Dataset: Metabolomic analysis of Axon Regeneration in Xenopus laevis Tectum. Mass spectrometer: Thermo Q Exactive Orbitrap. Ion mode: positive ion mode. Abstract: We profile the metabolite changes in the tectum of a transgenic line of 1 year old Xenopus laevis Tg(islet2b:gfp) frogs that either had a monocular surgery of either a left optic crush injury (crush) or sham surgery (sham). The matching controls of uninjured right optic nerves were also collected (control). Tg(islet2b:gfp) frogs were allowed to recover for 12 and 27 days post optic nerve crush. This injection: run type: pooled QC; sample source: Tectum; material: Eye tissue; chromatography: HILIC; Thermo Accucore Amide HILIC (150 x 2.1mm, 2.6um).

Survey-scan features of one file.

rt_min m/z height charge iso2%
4.41 298.185 5.2e4 - -
4.41 180.101 5.1e4 - -
4.44 206.102 1.1e5 - -
4.44 100.076 7.8e4 - -
4.46 83.057 2.6e5 - -
4.46 130.086 9.7e4 - -
4.48 222.169 6.4e5 - -
4.48 67.030 1.2e5 - -
4.48 98.097 1.1e5 - -
4.48 220.205 6.5e4 - -
4.48 90.055 6.4e4 - -
4.48 286.237 5.5e4 - -
4.48 119.144 5.2e4 - -
4.50 84.058 6.2e5 - -
4.50 72.081 3.5e5 - -
4.50 96.056 2.9e5 - -
4.50 94.065 2.2e5 - -
4.50 206.102 2.1e5 - -
4.50 238.128 1.9e5 - -
4.50 104.071 1.8e5 - -
4.50 87.056 1.4e5 - -
4.50 114.091 1.1e5 - -
4.50 86.024 8.9e4 - -
4.50 146.081 8.1e4 - -
4.51 180.174 5.4e4 - -
4.53 178.107 2.7e5 - -
4.53 114.128 1.8e5 - -
4.53 115.123 1.8e5 - -
4.53 169.133 1.6e5 - -
4.53 441.331 1.6e5 - -
4.53 125.071 9.1e4 - -
4.53 499.373 6.0e4 - -
4.53 529.383 6.0e4 - -
4.53 308.101 5.9e4 - -
4.55 485.357 4.8e5 1 -
4.55 131.081 3.3e5 - -
4.55 85.076 2.6e5 - -
4.55 240.180 2.3e5 - -
4.55 164.091 1.9e5 - -
4.55 225.071 1.5e5 - -
4.55 199.001 1.4e5 - -
4.55 522.337 1.1e5 - -
4.55 210.128 1.1e5 - -
4.55 206.077 1.0e5 - -
4.55 402.232 9.2e4 - -
4.55 194.128 7.3e4 - -
4.55 211.130 6.9e4 - -
4.55 150.077 6.8e4 - -
4.55 251.204 6.3e4 - -
4.55 174.148 5.9e4 - -
4.55 162.112 5.7e4 - -
4.55 75.094 5.7e4 - -
4.55 477.307 5.5e4 - -
4.55 172.133 5.3e4 - -
4.57 196.003 7.2e5 - -
4.57 139.086 5.0e5 - -
4.57 181.028 4.2e5 - -
4.57 134.117 4.0e5 - -
4.57 101.071 3.7e5 - -
4.57 222.054 3.5e5 1 -
4.57 157.097 3.3e5 - -
4.57 80.050 2.9e5 - -
4.57 160.096 2.5e5 - -
4.57 196.144 2.4e5 - -
4.57 237.030 2.2e5 - -
4.57 200.022 2.0e5 - -
4.57 296.242 1.9e5 - -
4.57 115.087 1.7e5 - -
4.57 523.331 1.7e5 - -
4.57 169.097 1.3e5 - -
4.57 165.050 1.3e5 - -
4.57 210.138 1.1e5 - -
4.57 358.206 1.0e5 - -
4.57 227.033 1.0e5 - -
4.57 256.024 9.9e4 - -
4.57 212.985 8.9e4 - -
4.57 490.284 8.5e4 - -
4.57 326.073 7.7e4 - -
4.57 154.097 7.3e4 - -
4.57 140.094 7.1e4 - -
4.57 314.180 7.0e4 - -
4.57 142.134 6.7e4 - -
4.57 150.112 6.5e4 - -
4.57 314.106 6.3e4 - -
4.57 244.092 6.1e4 - -
4.57 114.104 6.0e4 - -
4.57 157.133 5.9e4 - -
4.57 156.113 5.5e4 - -
4.57 188.070 5.4e4 - -
4.58 278.568 9.2e4 - -
4.58 243.684 6.8e4 - -
4.60 176.091 1.1e5 - -
4.60 190.107 8.1e4 - -
4.60 86.060 6.5e4 - -
4.60 140.107 6.3e4 - -
4.62 167.154 3.3e5 - -
4.62 83.056 2.3e5 - -
4.62 83.047 6.0e4 - -
4.62 128.143 5.2e4 - -
4.64 79.990 7.3e5 - -
